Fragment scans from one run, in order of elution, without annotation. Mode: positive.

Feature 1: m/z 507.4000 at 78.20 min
490.357  16
489.444  100
488.519  6
471.401  16
465.452  3
462.410  98
461.476  17
450.017  16
449.280  16
448.436  16
447.343  23
445.450  4
434.436  3
431.445  4
421.322  3
419.307  5
407.351  4
391.371  6
377.388  3
291.229  4
283.210  4
224.974  4

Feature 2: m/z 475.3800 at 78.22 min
458.292  17
457.344  62
439.323  9
433.203  8
419.192  100
417.167  15
415.235  15
387.175  8
363.250  11
335.208  8
321.236  14
317.196  16
307.224  13
303.183  19
289.140  16
239.019  6
238.100  9
237.127  13
169.128  11
155.082  12
141.032  18
113.127  7

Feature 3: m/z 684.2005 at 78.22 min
569.404  6
418.994  7
400.985  16
359.029  100
355.070  30
342.998  3
341.018  75
324.984  12
299.062  22
285.010  43
281.051  19
266.999  8
239.095  18
225.043  40
223.064  6
221.084  46
209.011  4
207.032  4
167.055  10
149.045  55
147.066  4
100.112  13

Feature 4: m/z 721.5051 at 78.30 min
704.411  20
703.567  100
702.785  17
685.721  13
677.700  10
665.699  6
663.485  11
662.564  7
661.486  57
659.835  6
647.589  6
645.534  12
609.467  10
595.408  8
591.427  6
589.380  6
533.494  11
447.288  7
377.298  7
333.146  6
185.006  9
183.989  47

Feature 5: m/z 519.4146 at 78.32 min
503.259  7
502.402  21
501.479  100
500.394  9
484.374  5
483.474  9
477.499  6
476.417  5
474.412  6
462.381  9
461.280  22
459.334  20
456.451  6
445.267  6
443.522  5
425.255  6
420.302  10
419.413  6
321.170  5
295.139  5
195.154  5
137.046  6

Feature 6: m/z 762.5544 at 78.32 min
663.452  2
607.389  8
551.327  12
495.265  6
186.077  1
185.077  4
184.073  100
125.000  3
100.112  76

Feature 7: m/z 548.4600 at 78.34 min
520.080  3
477.894  3
413.111  3
386.897  3
329.183  3
305.134  7
303.234  3
237.070  3
132.931  3
132.926  2
123.079  5
113.060  3
101.115  18
100.112  100

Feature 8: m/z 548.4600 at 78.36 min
540.155  7
531.383  46
530.513  100
529.657  14
513.369  14
512.421  7
506.499  6
504.459  5
503.271  16
495.255  7
493.384  8
492.514  6
490.547  21
489.479  8
488.434  19
475.524  11
449.478  46
448.549  21
436.286  5
418.279  20
306.178  15
305.189  15

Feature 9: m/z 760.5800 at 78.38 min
743.688  4
742.735  18
741.843  2
725.648  2
702.583  3
700.609  4
697.726  2
661.615  2
619.659  3
505.161  13
504.229  7
503.196  5
431.113  7
430.150  4
429.177  5
355.059  2
340.891  2
282.996  9
282.031  6
281.025  9
184.900  4
183.967  100

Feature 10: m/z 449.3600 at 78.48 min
433.203  13
432.327  12
431.388  62
413.361  5
403.408  5
391.338  11
389.325  11
309.198  35
308.259  27
307.174  7
291.143  100
290.174  94
289.230  49
288.197  6
150.043  5
148.928  6
143.099  18
142.127  63
141.053  88
100.099  16
99.082  21
85.066  26

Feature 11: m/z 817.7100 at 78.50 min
800.926  6
799.796  36
798.850  6
782.723  3
781.995  2
759.696  4
758.674  4
757.574  9
754.787  2
740.136  2
715.801  2
687.573  3
685.293  2
677.605  2
676.682  2
632.655  4
629.457  2
601.422  2
557.453  2
186.045  8
184.983  15
183.987  100

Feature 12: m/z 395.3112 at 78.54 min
378.284  12
377.298  100
359.312  16
353.271  6
351.248  5
349.375  10
337.223  9
335.316  17
307.255  9
265.217  6
223.016  6
193.174  10
191.184  6
179.175  5
165.123  10
153.134  5
151.022  14
137.092  6
125.127  7
123.067  10
111.120  5
109.054  12

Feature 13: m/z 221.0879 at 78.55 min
221.088  100
203.143  1
179.041  14
161.132  1
161.096  1
161.031  43
160.927  1
136.994  1
132.999  3
118.984  60
116.968  5
104.968  7
102.952  3
90.952  1

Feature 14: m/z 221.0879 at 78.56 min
204.027  4
203.161  100
193.125  3
185.154  3
180.073  3
179.053  31
178.028  5
177.202  3
175.126  18
165.110  15
163.114  15
161.993  4
161.055  27
149.010  4
147.090  3
138.968  9
137.116  12
133.067  9
125.042  6
123.040  8
121.112  4
119.002  3

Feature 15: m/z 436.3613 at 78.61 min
419.362  14
418.405  35
417.513  4
401.308  4
400.450  3
392.275  4
391.266  100
380.328  2
379.367  3
378.276  3
377.283  2
376.362  6
362.311  2
337.265  5
326.850  2
324.983  6
324.100  5
322.899  6
321.976  2
306.239  3
123.031  2
100.091  82

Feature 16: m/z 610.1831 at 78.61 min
418.995  16
415.036  6
400.984  29
359.029  3
355.070  100
344.976  16
339.037  3
326.966  4
311.293  3
299.062  46
285.010  98
283.263  17
281.051  41
268.978  4
266.999  19
239.095  29
225.043  7
221.084  58
167.055  10
149.045  44
147.066  4
100.112  12

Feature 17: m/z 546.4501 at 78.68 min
529.388  11
528.447  6
510.287  2
493.404  2
489.292  1
488.438  1
486.259  2
483.351  1
447.338  100
445.304  1
141.180  1

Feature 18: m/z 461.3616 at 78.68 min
408.143  2
408.101  2
390.032  2
389.250  4
387.171  10
343.374  2
265.284  2
255.122  6
231.007  2
203.173  2
200.895  2
181.082  3
179.142  2
151.982  2
150.952  2
149.023  100
124.905  2
100.112  10

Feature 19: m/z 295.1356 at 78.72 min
278.137  6
277.126  76
267.278  4
259.143  11
253.167  7
249.084  4
238.079  3
237.018  100
235.173  10
221.048  4
219.184  3
209.053  3
207.053  24
183.050  4
181.208  3
179.122  6
177.071  4
157.145  4
149.103  8
137.051  4
109.150  2
99.109  3

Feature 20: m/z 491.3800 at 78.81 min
482.968  13
474.255  18
473.347  100
463.498  4
456.341  4
455.406  10
449.432  3
447.345  3
446.322  3
435.155  18
434.299  5
433.165  21
431.219  20
429.471  5
417.362  7
415.300  3
403.207  12
392.278  15
391.264  6
361.308  4
333.195  5
192.997  4

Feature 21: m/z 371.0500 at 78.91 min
355.083  100
354.273  6
353.191  19
352.347  7
328.993  46
325.208  2
313.126  2
311.044  6
294.930  3
283.171  3
268.960  2
268.236  4
259.135  36
255.178  2
253.077  2
241.097  13
237.143  2
194.974  10
146.949  13
129.016  10
111.074  2
106.112  2

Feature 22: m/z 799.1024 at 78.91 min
768.478  3
739.561  8
679.564  3
589.660  3
536.482  3
450.381  3
429.065  19
314.926  6
257.250  3
198.938  3
197.111  4
185.076  10
184.073  100
169.035  3
150.123  3
146.981  7
109.857  3
100.112  9
91.070  3
91.058  3

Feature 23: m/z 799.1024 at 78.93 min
782.822  9
781.844  61
780.883  78
763.829  16
762.755  12
756.665  11
755.590  17
741.708  16
740.766  56
739.649  100
738.458  11
737.156  14
725.468  12
658.633  18
657.706  34
657.026  10
635.517  8
543.342  12
539.584  10
537.472  9
429.187  9
184.098  38

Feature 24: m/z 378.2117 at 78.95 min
361.200  100
360.226  97
359.320  34
343.278  31
333.251  12
332.216  9
321.147  13
320.237  32
319.168  12
318.089  45
315.147  13
290.283  9
265.253  9
248.126  14
195.119  15
142.136  9
114.985  15
113.075  11
111.137  11
109.107  9
100.041  19
99.057  21

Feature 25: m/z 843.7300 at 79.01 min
826.710  9
825.743  72
808.503  6
807.817  6
799.714  4
797.778  4
785.495  11
783.757  19
781.654  3
758.682  3
755.451  3
725.654  4
713.755  4
683.703  3
671.649  3
658.624  3
657.567  2
645.719  4
579.564  2
471.451  2
184.967  3
183.966  100

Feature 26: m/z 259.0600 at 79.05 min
242.113  44
241.159  100
231.250  31
223.137  8
217.184  50
216.139  11
214.044  12
213.152  23
201.076  13
199.050  61
189.134  15
185.121  22
181.058  10
171.178  7
167.013  8
162.166  11
148.942  7
146.952  16
135.062  14
131.110  8
100.118  8
59.081  15

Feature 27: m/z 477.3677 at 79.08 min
468.947  4
460.265  39
459.433  100
449.456  4
442.472  4
441.491  11
435.411  3
432.412  5
431.312  5
421.272  6
420.335  6
419.219  13
417.266  9
403.378  7
389.300  6
347.382  4
329.252  4
255.178  6
235.239  3
193.201  4
179.022  3
151.111  5

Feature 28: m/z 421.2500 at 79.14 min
404.320  16
403.349  100
402.264  5
386.216  4
385.394  10
379.201  8
375.386  5
365.373  5
364.121  7
363.222  13
361.247  19
347.299  8
309.187  5
295.174  5
291.150  4
277.204  11
276.291  7
275.272  4
227.069  5
193.116  6
137.079  4
127.087  5

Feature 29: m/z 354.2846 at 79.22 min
337.277  28
175.068  71
103.061  100

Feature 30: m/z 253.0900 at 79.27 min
235.167  4
235.130  2
217.159  3
211.152  3
211.031  23
195.101  2
195.036  8
179.068  2
177.127  2
168.984  100
150.973  5
150.955  2
149.132  2
132.963  16
126.937  12
123.117  2
123.080  3
116.968  6
109.101  3
108.926  48
100.112  5
95.086  2

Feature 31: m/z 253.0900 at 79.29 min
236.090  2
235.156  57
225.148  3
217.106  15
210.981  100
207.133  7
197.190  4
195.011  23
193.071  18
183.120  2
181.163  2
179.121  3
175.074  3
168.934  6
153.147  2
151.071  3
147.195  2
137.122  2
125.055  2
123.073  4
121.047  2
111.026  2

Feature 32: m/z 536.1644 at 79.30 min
503.107  2
476.870  6
417.857  7
415.036  47
359.028  15
358.846  1
355.069  2
344.976  24
341.018  11
326.965  8
320.920  1
299.062  100
297.082  1
281.051  87
239.095  6
225.042  4
223.063  12
221.084  13
167.055  12
149.045  58
147.066  6
100.112  10

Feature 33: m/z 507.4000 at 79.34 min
490.407  17
489.492  95
488.815  20
472.371  4
471.504  14
463.321  5
462.327  100
461.166  18
450.712  5
449.764  31
448.418  14
447.410  19
433.423  8
419.255  8
408.323  4
389.386  5
363.010  4
271.138  3
255.201  4
253.081  4
225.132  6
123.067  3

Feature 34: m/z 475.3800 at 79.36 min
458.305  19
457.382  48
431.389  5
419.267  100
417.346  17
415.285  12
387.392  5
363.293  9
321.261  8
317.107  14
307.218  7
303.155  13
289.184  28
271.150  5
239.104  8
237.075  10
155.104  15
149.076  7
141.148  19
113.090  8
99.119  10
85.104  12

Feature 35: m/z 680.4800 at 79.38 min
663.459  30
662.456  100
646.677  3
645.602  5
644.859  8
635.260  3
627.102  8
624.380  24
623.475  9
622.439  7
621.368  3
620.447  6
617.582  3
608.382  2
606.456  5
595.400  2
563.526  4
550.447  2
517.330  3
455.319  2
445.311  2
311.305  2

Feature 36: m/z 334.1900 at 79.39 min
316.226  49
316.191  100
276.098  33
274.175  48
242.037  30
168.095  33
164.108  31
123.081  38
113.060  65
109.065  30
108.091  25
101.059  36
97.065  80

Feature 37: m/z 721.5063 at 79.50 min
704.597  24
703.693  100
702.901  36
686.726  15
677.671  18
675.767  24
665.587  19
663.747  20
663.069  12
661.519  81
647.558  11
633.436  13
604.788  9
603.585  11
597.631  14
591.506  25
575.552  14
565.495  8
537.910  9
521.538  13
185.082  17
184.107  89

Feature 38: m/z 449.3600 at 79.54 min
433.269  10
432.361  12
431.330  82
413.505  12
403.441  4
391.354  8
389.303  13
375.333  4
309.275  31
308.198  22
307.257  11
305.239  4
291.139  100
290.163  78
289.171  37
149.057  6
143.065  15
142.050  54
141.088  72
100.111  12
86.110  10
85.072  22

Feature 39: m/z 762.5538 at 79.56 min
745.554  2
744.700  6
744.042  2
726.801  1
702.612  1
664.567  3
663.488  100
632.563  1
621.619  1
607.434  9
577.592  2
551.547  1
506.209  1
283.183  1
185.017  4
184.015  42

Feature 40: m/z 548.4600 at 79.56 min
511.386  3
448.168  3
345.265  3
305.137  6
137.097  3
134.173  3
121.893  3
115.076  4
110.001  3
109.101  5
102.119  4
101.115  13
100.112  100
99.004  3
95.085  5

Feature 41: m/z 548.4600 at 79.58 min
531.509  47
530.496  100
529.865  10
513.365  10
512.442  14
506.525  8
504.371  7
503.397  11
493.163  5
491.200  12
490.328  19
489.334  8
488.415  14
475.386  13
449.405  44
448.368  25
435.405  6
431.292  8
418.335  10
399.452  5
306.180  13
305.231  9

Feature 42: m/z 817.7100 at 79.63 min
800.803  6
799.671  39
781.645  2
773.762  2
772.012  3
759.725  5
758.711  2
757.642  7
743.548  2
741.146  1
729.868  1
687.566  1
685.707  1
677.688  3
676.664  1
643.597  2
632.718  2
605.590  1
559.535  1
186.097  6
185.087  15
184.007  100

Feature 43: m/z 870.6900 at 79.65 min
853.746  21
852.747  61
835.726  5
834.675  4
812.643  14
811.637  8
810.543  22
808.868  4
796.825  8
785.730  16
782.609  6
776.496  4
708.465  4
698.727  6
685.752  4
672.715  5
608.366  4
600.328  4
597.688  5
590.604  6
504.320  5
183.959  100

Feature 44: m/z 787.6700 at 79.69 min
779.222  1
770.716  5
769.794  35
768.711  2
752.648  2
751.768  4
745.691  2
741.478  3
730.650  1
729.575  3
727.641  5
713.707  2
711.675  2
674.960  1
671.494  1
657.600  1
639.288  1
593.308  1
393.391  2
392.305  2
185.019  2
183.960  100

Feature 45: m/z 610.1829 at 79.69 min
418.995  6
415.036  8
400.984  12
373.079  2
355.070  100
344.976  5
326.965  2
311.294  2
299.062  21
285.009  34
283.263  9
281.051  15
268.979  1
266.999  7
255.231  2
239.095  12
225.044  2
221.084  29
167.055  3
149.045  19
147.065  2
100.112  5

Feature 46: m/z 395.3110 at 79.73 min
378.291  12
377.277  100
359.320  18
349.337  7
337.224  6
335.243  15
321.241  3
317.275  5
307.181  5
297.281  5
205.140  5
193.173  7
191.053  4
177.136  4
165.150  4
151.115  10
137.102  5
125.166  6
123.104  8
111.151  4
109.097  6
97.091  4

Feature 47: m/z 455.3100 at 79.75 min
438.377  30
437.365  100
423.680  6
419.341  11
413.353  7
399.199  6
397.295  17
395.276  26
381.200  12
371.082  5
367.254  7
339.193  5
337.303  10
329.203  5
325.218  16
323.312  6
315.176  9
307.203  5
295.257  5
267.205  6
219.087  6
209.047  10

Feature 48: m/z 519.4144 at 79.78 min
511.919  19
504.322  7
503.392  96
502.435  100
501.464  16
485.426  7
484.498  9
477.728  7
475.429  63
474.431  8
462.439  18
461.413  21
460.307  17
447.374  8
443.024  13
421.325  12
403.386  5
334.352  7
283.150  5
281.161  7
193.094  5
123.021  8

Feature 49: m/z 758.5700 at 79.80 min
741.630  10
740.744  30
740.052  14
700.543  5
699.604  22
698.747  11
604.579  3
575.671  5
504.162  11
503.117  83
430.070  5
429.175  39
420.410  5
415.090  5
392.307  15
364.329  4
355.107  11
341.033  12
281.962  7
280.995  67
221.052  4
184.001  100

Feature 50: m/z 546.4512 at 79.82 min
530.171  1
529.410  16
528.491  11
527.484  2
511.458  2
486.520  2
484.549  1
483.550  2
457.658  1
448.219  1
447.353  100
385.404  2
379.443  1
289.221  3

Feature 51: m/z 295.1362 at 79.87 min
278.256  7
277.168  82
263.297  3
259.188  13
253.211  5
252.200  3
238.071  5
237.081  100
235.185  11
231.257  3
221.187  6
219.166  4
207.046  23
177.134  3
151.058  4
149.165  7
137.098  7
135.100  3
127.065  3
125.152  3
123.046  8
109.064  3

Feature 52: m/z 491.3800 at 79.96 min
482.972  13
474.267  25
473.335  100
455.236  16
450.085  6
449.423  6
445.469  4
435.003  21
433.298  21
431.301  26
417.327  12
403.238  26
392.423  13
391.338  12
389.227  4
379.276  4
361.290  7
333.253  7
309.264  4
307.321  4
137.100  5
123.010  6

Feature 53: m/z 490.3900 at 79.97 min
473.348  56
472.337  100
455.206  25
454.505  15
450.005  8
448.455  7
447.434  7
446.306  10
445.307  24
444.392  8
434.308  6
433.255  7
432.297  11
430.283  13
427.195  8
414.322  7
404.278  7
403.197  12
402.171  11
391.288  94
227.103  6
123.126  8

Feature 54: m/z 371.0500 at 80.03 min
371.054  6
355.070  3
353.043  4
329.007  11
310.997  11
295.001  1
285.010  2
268.950  8
252.955  2
237.082  1
195.036  100
192.897  2
161.030  2
159.015  3
118.984  2
116.968  14
106.086  2

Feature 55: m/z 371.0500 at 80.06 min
355.864  2
355.000  100
353.199  21
352.349  7
335.413  2
328.995  57
311.037  9
309.253  2
294.958  5
286.773  2
283.060  3
268.977  2
268.330  6
259.112  43
255.080  2
241.116  14
194.919  14
146.991  13
128.989  12
111.054  3
106.088  2
100.089  2

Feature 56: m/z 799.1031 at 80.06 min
780.781  3
770.921  3
741.302  3
739.563  10
667.931  3
593.585  5
570.161  3
494.676  3
429.065  19
410.841  3
323.130  3
314.924  4
277.053  3
244.122  3
195.033  3
185.077  7
184.073  100
146.981  11
120.966  5
117.965  3
108.914  3
100.112  9

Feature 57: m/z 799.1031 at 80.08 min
782.512  9
781.729  78
780.768  50
764.641  7
756.566  12
755.719  15
741.590  14
740.631  37
739.465  100
737.814  11
725.455  7
724.626  8
669.545  7
658.641  10
657.692  36
637.467  7
617.230  7
605.140  12
547.464  9
525.485  12
429.191  9
183.955  36

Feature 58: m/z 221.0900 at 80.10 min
221.088  100
203.179  1
179.105  1
179.041  9
175.112  1
161.031  29
160.927  2
136.994  1
132.999  2
118.984  33
116.968  2
104.968  4
102.952  1
90.952  1

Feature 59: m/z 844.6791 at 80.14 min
827.713  10
826.739  33
809.674  3
808.870  2
786.866  4
786.141  3
785.090  3
784.155  2
781.916  1
770.756  2
768.628  2
756.672  2
755.848  1
703.759  2
684.515  2
659.774  7
606.643  2
600.929  1
588.618  3
393.076  2
184.985  4
184.001  100

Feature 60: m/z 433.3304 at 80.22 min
416.194  7
415.295  22
414.449  3
397.372  3
375.216  3
373.256  4
345.124  3
322.871  34
321.824  4
320.911  50
318.981  7
307.149  21
293.074  26
289.058  100
275.027  96
210.882  7
208.893  4
148.967  16
141.029  57
127.049  58
99.092  16
85.121  26

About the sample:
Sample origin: Mus musculus
MS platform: LTQ Orbitrap Velos
Study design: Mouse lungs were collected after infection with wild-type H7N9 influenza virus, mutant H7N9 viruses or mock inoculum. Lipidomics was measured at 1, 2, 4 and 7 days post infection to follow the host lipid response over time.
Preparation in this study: MPLEx chloroform/methanol extraction of homogenized lung; lipid (organic) phase analyzed by LC-MS/MS on LTQ Orbitrap Velos, positive mode.
Time: 7 days
Material: lung
Method: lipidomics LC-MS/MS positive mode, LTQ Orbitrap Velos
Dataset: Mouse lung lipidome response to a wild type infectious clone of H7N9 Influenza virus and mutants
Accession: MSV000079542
